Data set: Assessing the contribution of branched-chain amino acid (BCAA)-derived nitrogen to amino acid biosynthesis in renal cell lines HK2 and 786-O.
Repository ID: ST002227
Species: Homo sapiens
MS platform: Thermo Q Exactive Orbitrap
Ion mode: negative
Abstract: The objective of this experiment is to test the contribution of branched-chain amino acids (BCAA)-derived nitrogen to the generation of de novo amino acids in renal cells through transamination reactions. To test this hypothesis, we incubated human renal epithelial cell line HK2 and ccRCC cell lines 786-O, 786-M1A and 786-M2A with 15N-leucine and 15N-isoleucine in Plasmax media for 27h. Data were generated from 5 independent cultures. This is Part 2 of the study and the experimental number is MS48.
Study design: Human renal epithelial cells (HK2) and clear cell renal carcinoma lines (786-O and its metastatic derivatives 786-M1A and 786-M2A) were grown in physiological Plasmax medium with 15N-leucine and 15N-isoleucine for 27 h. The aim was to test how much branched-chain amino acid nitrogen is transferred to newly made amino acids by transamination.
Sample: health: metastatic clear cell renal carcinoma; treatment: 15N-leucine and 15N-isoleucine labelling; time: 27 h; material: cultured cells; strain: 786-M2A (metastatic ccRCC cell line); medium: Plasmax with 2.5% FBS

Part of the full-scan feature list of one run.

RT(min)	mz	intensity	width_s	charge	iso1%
9.44	149.045	8.3e4	33	-	-
9.44	143.915	7.8e4	19	-	-
9.44	231.098	6.2e4	6	-	-
9.44	95.025	6.2e4	15	-	-
9.44	196.054	6.1e4	10	-	-
9.44	108.022	5.6e4	14	-	-
9.46	394.146	1.2e5	15	-	-
9.46	466.167	1.1e5	30	-	-
9.46	262.144	1.1e5	80	-	-
9.46	90.044	7.5e4	12	-	-
9.46	239.129	5.5e4	21	-	-
9.46	330.024	5.5e4	9	-	-
9.48	154.068	3.1e5	23	-	-
9.48	188.092	2.5e5	72	-	-
9.48	186.019	1.5e5	14	-	-
9.48	96.985	1.0e5	72	-	-
9.48	693.267	7.4e4	6	-	-
9.48	442.167	6.7e4	10	-	-
9.48	217.057	6.5e4	10	-	-
9.48	562.197	6.4e4	9	-	-
9.48	253.987	5.6e4	18	-	-
9.50	121.029	8.2e5	25	-	-
9.50	110.072	3.4e5	18	-	-
9.50	76.970	3.4e5	26	-	-
9.50	112.051	3.2e5	11	-	-
9.50	156.066	2.6e5	30	-	-
9.50	124.122	1.6e5	80	-	-
9.50	304.027	1.5e5	14	-	-
9.50	540.216	1.5e5	14	-	-
9.50	409.146	1.4e5	16	-	-
9.50	215.092	1.2e5	33	-	-
9.50	261.131	1.1e5	12	-	-
9.50	341.149	1.1e5	16	-	-
9.50	260.129	7.3e4	69	-	-
9.50	86.025	7.2e4	67	-	-
9.50	229.082	6.9e4	10	-	-
9.52	381.110	2.8e5	21	-	-
9.52	154.067	2.4e5	23	-	-
9.52	159.066	1.5e5	122	-	-
9.52	78.958	1.1e5	6	-	-
9.52	471.146	1.0e5	14	-	-
9.52	294.179	9.1e4	43	-	-
9.52	170.054	6.5e4	14	-	-
9.54	309.131	3.0e5	23	-	-
9.54	171.066	2.1e5	132	-	-
9.54	214.044	1.7e5	19	-	-
9.54	162.077	1.6e5	16	-	-
9.54	170.082	1.4e5	111	-	-
9.54	185.081	1.3e5	85	-	-
9.54	131.059	9.6e4	15	-	-
9.54	354.072	8.6e4	19	-	-
9.54	307.166	6.9e4	10	-	-
9.54	310.102	6.9e4	15	-	-
9.54	108.057	6.6e4	9	-	-
9.54	281.095	6.6e4	15	-	-
9.54	269.982	5.8e4	16	-	-
9.54	96.020	5.4e4	7	-	-
9.56	331.113	6.5e5	23	1	14
9.56	96.969	5.5e5	9	-	-
9.56	289.117	5.2e5	16	1	12
9.56	176.044	4.6e5	35	-	-
9.56	411.164	3.8e5	16	-	-
9.56	93.046	2.9e5	15	-	-
9.56	324.057	2.0e5	15	-	-
9.56	88.048	1.3e5	33	-	-
9.56	134.047	1.3e5	199	-	-
9.56	253.958	1.3e5	26	-	-
9.56	167.011	1.2e5	18	-	-
9.56	352.083	7.3e4	16	-	-
9.56	244.170	7.0e4	33	-	-
9.56	241.071	6.6e4	13	-	-
9.56	166.022	6.3e4	15	-	-
9.56	666.248	6.2e4	11	-	-
9.56	144.066	5.9e4	19	-	-
9.56	728.249	5.7e4	8	-	-
9.58	428.109	8.0e5	13	1	13
9.58	84.009	5.1e5	39	-	-
9.58	155.059	4.5e5	23	-	-
9.58	300.085	3.6e5	16	1	15
9.58	137.035	3.2e5	18	-	-
9.58	127.897	3.1e5	100	-	-
9.58	644.267	2.5e5	11	1	26
9.58	254.988	2.0e5	18	-	-
9.58	258.038	1.9e5	13	-	-
9.58	292.072	1.6e5	14	-	-
9.58	251.960	1.6e5	25	-	-
9.58	299.101	1.4e5	15	-	-
9.58	271.102	1.1e5	23	-	-
9.58	223.133	1.0e5	82	-	-
9.58	215.039	9.3e4	15	-	-
9.58	545.223	8.2e4	8	-	-
9.58	156.990	6.8e4	9	-	-
9.58	433.146	5.7e4	9	-	-
9.58	317.111	5.5e4	14	-	-
9.60	169.098	7.3e5	28	1	10
9.60	108.012	7.0e5	6	-	-
9.60	242.079	6.1e5	15	1	11
9.60	152.995	3.9e5	20	-	-
9.60	513.197	3.7e5	14	1	29
9.60	181.027	3.0e5	18	-	-
9.60	316.116	2.9e5	18	-	-
9.60	402.078	2.4e5	20	-	-
9.60	207.003	2.3e5	16	-	-
9.60	125.001	2.2e5	18	-	-
9.60	78.959	2.0e5	11	-	-
9.60	597.180	2.0e5	15	1	25
9.60	78.958	1.6e5	19	-	-
9.60	295.102	1.3e5	23	-	-
9.60	442.124	1.2e5	13	-	-
9.60	303.096	1.1e5	18	-	-
9.60	236.978	1.1e5	14	-	-
9.60	359.072	7.8e4	15	-	-
9.60	143.556	7.5e4	6	-	-
9.62	575.198	4.3e5	13	1	20
9.62	340.077	4.1e5	18	1	11
9.62	219.003	2.9e5	19	-	-
9.62	213.017	2.6e5	16	-	-
9.62	79.526	9.7e4	16	-	-
9.62	423.157	8.4e4	15	-	-
9.62	276.970	7.7e4	23	-	-
9.62	375.152	6.2e4	9	-	-
9.65	230.019	5.8e5	16	-	-
9.65	105.936	5.4e5	11	-	-
9.65	360.069	2.4e5	18	-	-
9.65	365.115	1.9e5	11	-	-
9.65	226.963	1.2e5	15	-	-
9.65	136.051	9.5e4	20	-	-
9.65	318.041	8.6e4	19	-	-
9.65	557.187	8.1e4	6	-	-
9.65	681.162	7.7e4	10	-	-
9.65	170.985	6.9e4	10	-	-
9.65	412.168	6.9e4	14	-	-
9.67	103.999	5.8e5	39	-	-
9.67	261.063	2.7e5	11	-	-
9.67	282.091	2.1e5	16	-	-
9.67	321.103	9.6e4	14	-	-
9.67	103.003	7.8e4	28	-	-
9.67	277.144	6.2e4	54	-	-
9.69	288.075	3.6e5	13	1	12
9.69	193.035	2.2e5	29	-	-
9.69	228.064	1.1e5	16	-	-
9.69	92.025	9.3e4	192	-	-
9.69	171.028	9.0e4	14	-	-
9.69	232.980	7.6e4	22	-	-
9.69	659.180	6.8e4	13	-	-
9.69	94.984	6.6e4	30	-	-
9.71	96.969	5.3e5	14	-	-
9.71	137.035	2.0e5	13	-	-
9.71	239.014	1.1e5	11	-	-
9.71	214.970	1.0e5	20	-	-
9.71	283.974	9.7e4	11	-	-
9.71	122.033	7.9e4	79	-	-
9.71	343.063	6.2e4	32	-	-
9.71	424.060	5.9e4	19	-	-
9.71	251.148	5.6e4	6	-	-
9.73	285.063	5.5e5	13	1	11
9.73	239.059	1.1e5	206	-	-
9.73	329.027	7.4e4	15	-	-
9.73	187.061	7.1e4	82	-	-
9.75	281.977	8.2e5	11	-	-
9.75	96.977	3.4e5	86	-	-
9.75	359.955	1.2e5	10	-	-
9.75	171.847	1.1e5	32	-	-
9.75	420.118	1.1e5	10	-	-
9.75	282.976	1.0e5	9	-	-
9.75	362.059	6.2e4	15	-	-
9.77	105.936	5.3e5	18	-	-
9.77	446.041	8.1e4	20	-	-
9.77	255.009	7.9e4	11	-	-
9.77	148.005	7.8e4	9	-	-
9.77	428.214	6.1e4	15	-	-
9.77	110.008	5.9e4	11	-	-
9.79	144.975	3.3e5	180	-	-
9.79	85.029	3.1e5	128	-	-
9.79	94.993	1.1e5	23	-	-
9.81	195.050	8.5e5	43	-	-
9.81	297.972	1.7e5	16	-	-
9.81	406.004	6.5e4	14	-	-
9.81	219.207	5.9e4	30	-	-
9.81	199.133	5.3e4	35	-	-
9.83	239.039	3.5e5	35	-	-
9.83	145.061	3.4e5	4	-	-
9.83	374.093	6.4e4	13	-	-
9.86	170.996	5.6e5	48	-	-
9.86	95.980	4.9e5	24	-	-
9.86	208.984	1.1e5	14	-	-
9.86	94.971	5.4e4	13	-	-
9.88	164.035	2.8e5	143	-	-
9.90	228.931	2.2e5	13	-	-
9.90	140.919	1.1e5	40	-	-
9.90	334.896	8.3e4	11	-	-
9.90	215.032	7.3e4	11	-	-
9.92	294.903	7.8e4	11	-	-
9.92	275.054	5.6e4	10	-	-
9.94	90.971	7.2e5	42	-	-
9.96	394.146	6.0e4	18	-	-
9.96	94.983	5.5e4	8	-	-
9.98	145.054	1.5e5	16	-	-
9.98	154.087	1.3e5	53	-	-
9.98	302.072	1.0e5	16	-	-
9.98	194.082	8.3e4	50	-	-
9.98	145.077	8.1e4	10	-	-
9.98	457.167	6.1e4	11	-	-
10.00	322.113	3.8e5	18	1	12
10.00	325.125	2.1e5	15	-	-
10.00	176.817	1.2e5	43	-	-
10.00	378.972	9.2e4	25	-	-
10.00	99.081	5.3e4	21	-	-
10.02	105.936	6.5e5	8	-	-
10.02	385.146	2.9e5	13	1	20
10.02	273.008	2.2e5	21	-	-
10.02	203.834	2.1e5	69	-	-
10.02	145.066	1.6e5	15	-	-
10.02	292.058	1.1e5	15	-	-
10.02	145.069	1.0e5	18	-	-
10.02	397.069	9.3e4	14	-	-
10.05	397.004	3.3e5	14	1	19
10.05	125.035	1.7e5	14	-	-
10.05	239.077	1.4e5	15	-	-
10.05	378.993	7.0e4	18	-	-
10.05	503.145	6.3e4	10	-	-
10.05	481.163	6.3e4	9	-	-
10.07	208.934	2.7e5	39	-	-
10.07	207.036	2.6e5	20	-	-
10.07	134.865	2.2e5	38	-	-
10.07	96.009	2.2e5	194	-	-
10.07	403.555	2.0e5	13	2	45
10.07	134.894	1.9e5	9	-	-
10.07	183.082	1.8e5	5	-	-
10.07	210.931	1.3e5	6	-	-
10.07	201.019	1.1e5	16	-	-
10.07	136.863	1.0e5	18	-	-
10.07	287.052	9.1e4	9	-	-
10.07	300.131	8.0e4	11	-	-
10.07	402.164	7.1e4	11	-	-
10.07	203.020	5.4e4	4	-	-
10.09	146.059	3.0e5	15	-	-
10.09	291.131	2.2e5	10	-	-
10.09	101.072	1.1e5	14	-	-
10.09	107.025	1.1e5	14	-	-
10.09	109.040	6.6e4	23	-	-
10.11	121.029	7.8e5	32	-	-
10.11	335.095	1.7e5	11	-	-
10.11	229.044	1.7e5	20	-	-
10.11	357.077	1.5e5	13	-	-
10.11	145.046	9.0e4	8	-	-
10.11	94.983	5.7e4	9	-	-
10.11	145.014	5.3e4	9	-	-
10.13	299.097	8.0e5	13	1	9
10.13	105.936	5.7e5	6	-	-
10.13	114.019	4.0e5	16	-	-
10.13	168.043	2.1e5	24	-	-
10.13	313.000	1.5e5	23	-	-
10.13	463.041	7.1e4	15	-	-
10.13	308.097	6.6e4	19	-	-
10.13	300.093	6.5e4	9	-	-
10.13	343.061	6.2e4	11	-	-
10.15	230.039	6.6e5	24	1	7
10.15	84.009	5.4e5	18	-	-
10.15	113.035	5.3e5	15	-	-
10.15	132.043	5.0e5	14	1	6
10.15	305.011	3.8e5	14	-	-
10.15	76.970	3.2e5	58	-	-
10.15	153.028	2.0e5	15	-	-
10.17	285.081	1.1e5	13	-	-
10.17	143.915	8.1e4	45	-	-
10.17	382.988	6.7e4	16	-	-
10.19	216.023	1.9e5	18	-	-
10.19	111.020	1.9e5	30	-	-
10.19	487.177	9.1e4	11	-	-
10.21	80.917	1.8e5	30	-	-
10.21	249.170	1.2e5	74	-	-
10.23	125.900	5.4e5	14	-	-
10.23	195.905	2.7e5	41	1	9
10.23	249.055	1.2e5	16	-	-
10.23	286.911	1.0e5	18	-	-
10.23	192.911	8.6e4	43	-	-
10.23	418.964	5.8e4	25	-	-
10.23	94.984	5.7e4	18	-	-
10.25	99.045	2.6e5	8	-	-
10.25	122.967	1.3e5	44	-	-
10.25	403.194	6.0e4	11	-	-
10.28	105.936	6.6e5	8	-	-
10.28	162.960	2.2e5	15	-	-
10.28	341.108	2.2e5	16	-	-
10.28	166.957	1.0e5	48	-	-
10.28	222.764	7.5e4	10	-	-
10.28	350.860	7.3e4	14	-	-
10.28	258.920	6.6e4	33	-	-
10.30	116.928	8.3e5	25	-	-
10.30	146.966	3.5e5	14	-	-
10.30	156.943	1.9e5	41	-	-
10.30	184.967	1.6e5	48	-	-
10.30	294.903	1.1e5	13	-	-
10.30	180.812	1.0e5	39	-	-
10.30	117.928	1.0e5	40	-	-
10.30	207.830	9.6e4	64	-	-
10.30	222.914	7.9e4	15	-	-
10.30	196.903	7.7e4	39	-	-
10.30	140.978	7.3e4	47	-	-
10.30	400.867	6.8e4	9	-	-
10.30	262.907	5.9e4	14	-	-
10.32	102.056	4.6e5	45	-	-
10.32	228.931	2.5e5	13	-	-
10.32	80.917	1.8e5	10	-	-
10.32	252.884	1.8e5	19	-	-
10.32	188.939	1.1e5	16	-	-
10.32	334.896	1.1e5	11	-	-
10.32	273.883	1.0e5	18	-	-
10.32	332.859	8.5e4	14	-	-
10.32	206.949	6.9e4	14	-	-
10.32	328.878	5.7e4	10	-	-
10.34	173.957	7.1e5	41	1	17
10.34	95.980	4.6e5	61	-	-
10.34	272.883	4.4e5	38	-	-
10.34	313.930	3.5e5	18	-	-
10.34	194.868	2.6e5	77	-	-
10.34	205.832	2.4e5	64	-	-
10.34	104.035	1.6e5	5	-	-
10.36	105.936	6.9e5	25	-	-
10.36	174.954	4.7e5	41	-	-
10.36	310.902	2.6e5	18	-	-
10.36	233.924	2.3e5	20	-	-
10.36	254.882	1.7e5	38	-	-
10.36	234.921	1.6e5	19	-	-
10.36	78.919	1.5e5	40	-	-
10.36	292.891	1.3e5	14	-	-
10.36	477.986	8.0e4	5	-	-
10.36	456.004	6.4e4	6	-	-
10.38	99.045	5.8e5	8	-	-
10.38	235.953	4.3e5	40	-	-
10.38	664.117	2.0e5	10	1	48
10.38	155.947	1.5e5	39	-	-
10.38	412.988	1.2e5	6	-	-
10.38	404.104	1.1e5	13	-	-
10.38	330.861	7.3e4	14	-	-
10.38	94.984	6.6e4	11	-	-
10.38	127.040	6.2e4	50	-	-
10.38	370.868	5.5e4	13	-	-
10.40	350.040	4.0e5	9	-	-
10.40	278.000	3.7e5	5	-	-
10.40	147.030	3.2e5	70	-	-
10.40	411.089	1.9e5	6	-	-
10.40	265.019	1.6e5	9	-	-
10.40	372.022	1.5e5	8	-	-
10.40	335.011	1.5e5	8	-	-
10.40	351.036	9.2e4	4	-	-
10.40	198.865	6.7e4	18	-	-
10.40	236.953	6.4e4	19	-	-
10.40	366.004	6.2e4	9	-	-
10.40	192.033	5.7e4	6	-	-
10.42	80.012	2.4e5	197	-	-
10.42	189.076	2.2e5	9	-	-
10.42	112.040	1.2e5	59	-	-
10.42	117.056	1.1e5	88	-	-
10.42	244.118	9.9e4	7	-	-
10.42	175.061	7.3e4	14	-	-
10.42	214.071	6.3e4	10	-	-
10.44	129.032	6.9e5	4	-	-
10.44	196.866	2.4e5	22	-	-
10.44	344.023	2.1e5	12	-	-
10.44	679.106	1.8e5	11	1	64
10.44	321.007	1.4e5	6	-	-
10.44	366.990	1.3e5	10	-	-
10.44	116.934	1.3e5	179	-	-
10.44	169.065	9.6e4	21	-	-
10.44	216.087	8.1e4	6	-	-
10.44	173.045	7.6e4	20	-	-
10.46	125.900	4.7e5	14	-	-
10.46	406.001	4.1e5	14	1	34
10.46	657.124	3.9e5	14	1	61
10.46	134.061	2.5e5	210	-	-
10.46	140.071	1.8e5	12	-	-
10.46	127.076	1.8e5	202	-	-
10.46	330.053	1.7e5	7	-	-
10.46	519.074	1.0e5	6	-	-
10.46	160.007	1.0e5	11	-	-
10.46	185.056	1.0e5	7	-	-
10.48	306.100	6.4e5	14	-	-
10.48	306.047	3.8e5	10	-	-
10.48	177.033	2.3e5	10	-	-
10.48	177.092	1.1e5	5	-	-
10.48	210.088	1.1e5	6	-	-
10.48	277.049	1.0e5	5	-	-
10.48	336.898	5.9e4	19	-	-
10.50	305.044	5.5e5	20	-	-
10.50	346.055	4.0e5	14	-	-
10.50	304.060	3.4e5	20	-	-
10.50	321.087	3.3e5	16	-	-
10.50	386.003	2.2e5	14	-	-
10.50	388.000	2.1e5	11	-	-
10.50	76.770	1.5e5	13	-	-
10.50	175.024	1.3e5	7	-	-
10.53	76.521	6.0e5	14	-	-
10.53	288.066	4.3e5	15	-	-
10.53	273.085	4.3e5	14	-	-
10.53	262.086	2.6e5	6	-	-
10.53	129.540	2.1e5	5	-	-
10.53	228.099	2.0e5	11	-	-
10.53	254.078	1.9e5	10	-	-
